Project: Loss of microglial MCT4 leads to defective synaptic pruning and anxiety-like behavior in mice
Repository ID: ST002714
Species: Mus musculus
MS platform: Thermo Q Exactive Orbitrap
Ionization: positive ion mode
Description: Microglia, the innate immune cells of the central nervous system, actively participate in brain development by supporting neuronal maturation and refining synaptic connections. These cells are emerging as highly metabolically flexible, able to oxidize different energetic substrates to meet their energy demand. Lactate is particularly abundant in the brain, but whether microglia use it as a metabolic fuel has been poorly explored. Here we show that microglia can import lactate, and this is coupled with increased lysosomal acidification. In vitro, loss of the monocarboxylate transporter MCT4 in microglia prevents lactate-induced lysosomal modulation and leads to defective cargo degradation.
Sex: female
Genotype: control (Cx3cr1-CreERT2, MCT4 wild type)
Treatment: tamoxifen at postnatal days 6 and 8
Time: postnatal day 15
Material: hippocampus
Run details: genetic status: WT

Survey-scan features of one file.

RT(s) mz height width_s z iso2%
276 212.001 2.8e4 4 - -
276 181.951 2.7e4 2 - -
276 227.164 2.7e4 9 - -
276 74.975 2.7e4 7 - -
276 269.247 2.5e4 2 - -
276 102.037 5.6e4 5 - -
276 199.133 3.5e4 30 - -
276 171.138 3.4e4 11 - -
276 100.030 3.4e4 3 - -
276 124.051 2.2e4 3 - -
277 110.016 6.7e4 7 - -
277 197.117 2.7e4 6 - -
277 199.076 3.4e4 5 - -
278 98.515 9.6e4 6 - -
278 115.029 3.1e4 9 - -
278 181.084 4.8e4 17 - -
278 126.028 3.7e4 9 - -
278 173.030 3.2e4 7 - -
278 185.154 3.1e4 9 - -
278 135.081 2.3e4 5 - -
278 182.977 6.9e4 7 - -
278 183.982 3.4e4 3 - -
278 70.065 3.3e4 3 - -
278 231.971 3.0e4 2 - -
278 172.997 2.7e4 2 - -
278 193.123 2.4e4 3 - -
279 236.907 1.9e5 7 - -
279 193.974 1.4e5 6 - -
279 102.037 5.6e4 3 - -
279 316.915 3.4e4 3 - -
279 87.055 3.1e4 16 - -
279 144.066 2.6e4 5 - -
279 97.008 2.6e4 2 - -
279 98.961 2.6e4 3 - -
279 90.009 1.1e5 4 - -
279 110.024 6.7e4 13 - -
279 124.039 5.7e4 6 - -
279 163.940 4.7e4 32 - -
279 141.965 4.5e4 4 - -
279 213.983 3.5e4 4 - -
279 142.991 3.2e4 3 - -
279 89.002 2.6e4 6 - -
279 98.060 3.6e4 7 - -
279 104.512 3.0e4 3 - -
279 119.957 2.1e4 3 - -
280 69.070 2.8e4 5 - -
280 130.982 2.7e4 2 - -
281 72.009 3.7e4 13 - -
281 135.117 2.9e4 3 - -
281 111.044 2.7e4 3 - -
281 151.076 4.0e4 31 - -
281 225.996 3.6e4 7 - -
281 273.955 3.4e4 2 - -
281 114.073 3.2e4 5 - -
281 264.873 2.7e4 8 - -
281 173.030 2.3e4 2 - -
281 141.953 5.6e4 20 - -
281 154.942 4.6e4 30 - -
281 91.505 3.4e4 4 - -
281 83.039 2.4e4 4 - -
282 106.963 3.4e4 11 - -
282 222.504 3.3e4 3 - -
282 110.009 3.3e4 4 - -
282 98.961 2.9e4 2 - -
282 263.900 2.5e4 2 - -
282 253.910 2.9e4 4 - -
282 226.016 2.6e4 10 - -
282 141.979 2.1e4 3 - -
282 138.991 3.4e4 2 - -
282 140.952 2.2e4 6 - -
283 90.009 1.3e5 3 - -
283 182.977 9.5e4 4 - -
283 141.953 5.8e4 4 - -
283 187.127 4.3e4 34 - -
283 131.534 3.6e4 5 - -
283 143.981 3.1e4 7 - -
284 113.960 1.4e5 17 - -
284 154.983 1.1e5 2 - -
284 110.016 9.4e4 7 - -
284 113.969 4.8e4 9 - -
284 131.969 4.5e4 7 - -
284 212.946 4.0e4 4 - -
284 182.996 3.8e4 6 - -
284 112.956 3.6e4 9 - -
284 326.873 3.1e4 5 - -
284 173.078 3.0e4 3 - -
284 137.060 2.9e4 4 - -
284 272.919 2.6e4 3 - -
284 193.122 2.4e4 3 - -
284 130.534 3.3e4 4 - -
284 141.964 4.3e4 4 - -
284 116.966 3.5e4 3 - -
284 286.855 3.0e4 7 - -
285 111.024 4.6e4 18 - -
285 90.020 3.2e4 8 - -
285 151.983 3.4e4 6 - -
285 100.513 2.8e4 10 - -
285 113.096 2.8e4 6 - -
285 123.044 3.2e4 5 - -
285 163.965 3.1e4 4 - -
285 269.247 3.0e4 5 - -
285 318.908 2.9e4 3 - -
286 112.520 4.1e4 5 - -
286 131.979 3.8e4 2 - -
286 125.991 2.8e4 3 - -
286 350.058 2.6e4 2 - -
286 74.975 2.4e4 2 - -
286 143.963 3.4e4 4 - -
286 94.521 3.1e4 10 - -
287 112.510 4.3e4 7 - -
287 158.154 3.5e4 5 - -
287 160.966 3.0e4 4 - -
287 82.019 2.5e4 5 - -
287 112.021 3.4e4 5 - -
288 90.009 1.3e5 5 - -
288 129.066 3.7e4 2 - -
288 209.154 3.2e4 3 - -
288 140.002 3.1e4 16 - -
288 168.010 2.9e4 3 - -
288 138.991 2.9e4 3 - -
288 161.974 2.9e4 4 - -
288 185.154 2.8e4 2 - -
288 236.957 2.8e4 3 - -
288 141.953 5.0e4 4 - -
288 183.985 9.9e4 10 - -
288 113.007 3.6e4 5 - -
288 131.534 3.3e4 2 - -
289 253.910 3.7e4 4 - -
289 214.918 3.2e4 8 - -
289 303.884 3.2e4 5 - -
289 97.534 2.8e4 16 - -
289 228.232 2.6e4 5 - -
289 113.036 3.3e4 4 - -
289 115.029 3.2e4 2 - -
289 145.086 3.0e4 6 - -
289 112.076 2.6e4 3 - -
289 154.984 8.4e4 7 - -
289 124.040 5.2e4 10 - -
289 131.979 3.9e4 7 - -
289 350.892 3.8e4 12 - -
289 189.980 3.3e4 13 - -
289 226.016 3.2e4 3 - -
289 150.996 3.2e4 4 - -
289 231.971 3.1e4 1 - -
289 212.945 3.0e4 4 - -
289 173.031 2.7e4 2 - -
290 130.982 3.6e4 1 - -
290 188.979 3.0e4 4 - -
290 127.972 2.6e4 6 - -
290 141.953 4.7e4 3 - -
290 173.079 3.7e4 6 - -
290 89.008 3.6e4 4 - -
290 125.973 3.5e4 4 - -
290 159.102 3.4e4 22 - -
290 245.945 2.9e4 4 - -
292 98.071 2.7e4 2 - -
292 141.953 5.6e4 4 - -
292 91.505 4.2e4 11 - -
292 110.009 3.7e4 11 - -
292 72.009 3.7e4 5 - -
292 131.997 3.6e4 5 - -
292 111.023 3.5e4 3 - -
292 225.996 3.2e4 8 - -
292 67.510 2.8e4 4 - -
292 138.991 2.8e4 2 - -
292 236.957 2.7e4 3 - -
293 131.534 3.2e4 4 - -
293 226.016 3.8e4 3 - -
293 135.117 2.7e4 3 - -
294 141.964 4.5e4 7 - -
294 183.982 3.8e4 10 - -
294 141.051 3.5e4 3 - -
294 112.021 3.4e4 4 - -
294 318.908 3.3e4 5 - -
294 137.000 3.3e4 3 - -
294 136.048 3.3e4 2 - -
294 103.956 3.1e4 3 - -
294 225.132 2.7e4 2 - -
294 339.904 7.5e4 12 - -
294 183.138 4.3e4 25 - -
294 434.852 3.8e4 9 - -
294 296.971 3.6e4 7 - -
294 119.086 3.2e4 5 - -
294 195.100 3.0e4 3 - -
294 299.913 2.9e4 4 - -
294 234.170 2.7e4 3 - -
295 110.016 9.4e4 13 - -
295 119.037 5.5e4 6 - -
295 286.855 4.3e4 11 - -
295 131.979 4.1e4 4 - -
295 326.920 3.6e4 11 - -
295 106.963 3.1e4 7 - -
295 263.899 2.9e4 4 - -
296 269.921 3.9e4 16 - -
296 326.873 3.1e4 8 - -
296 173.031 2.8e4 3 - -
296 90.009 1.5e5 9 - -
296 113.960 1.3e5 18 - -
296 195.121 3.4e4 5 - -
296 272.919 3.0e4 5 - -
296 214.918 3.0e4 4 - -
296 190.979 2.7e4 3 - -
296 191.935 2.4e4 3 - -
296 193.974 1.6e5 12 - -
296 135.003 8.6e4 8 - -
296 154.985 7.9e4 7 - -
296 253.909 3.5e4 7 - -
296 159.976 3.2e4 14 - -
296 130.982 3.1e4 3 - -
296 181.029 3.0e4 3 - -
296 73.532 2.9e4 7 - -
296 168.010 2.9e4 3 - -
296 246.862 2.6e4 3 - -
297 69.070 2.7e4 2 - -
297 142.991 2.7e4 3 - -
297 222.504 3.0e4 3 - -
297 213.983 5.2e4 15 - -
297 143.981 3.9e4 12 - -
297 339.860 3.6e4 8 - -
297 98.071 3.4e4 4 - -
297 275.938 3.1e4 3 - -
297 350.058 2.7e4 2 - -
298 104.107 6.0e4 5 - -
298 350.892 2.9e4 3 - -
298 273.955 2.7e4 8 - -
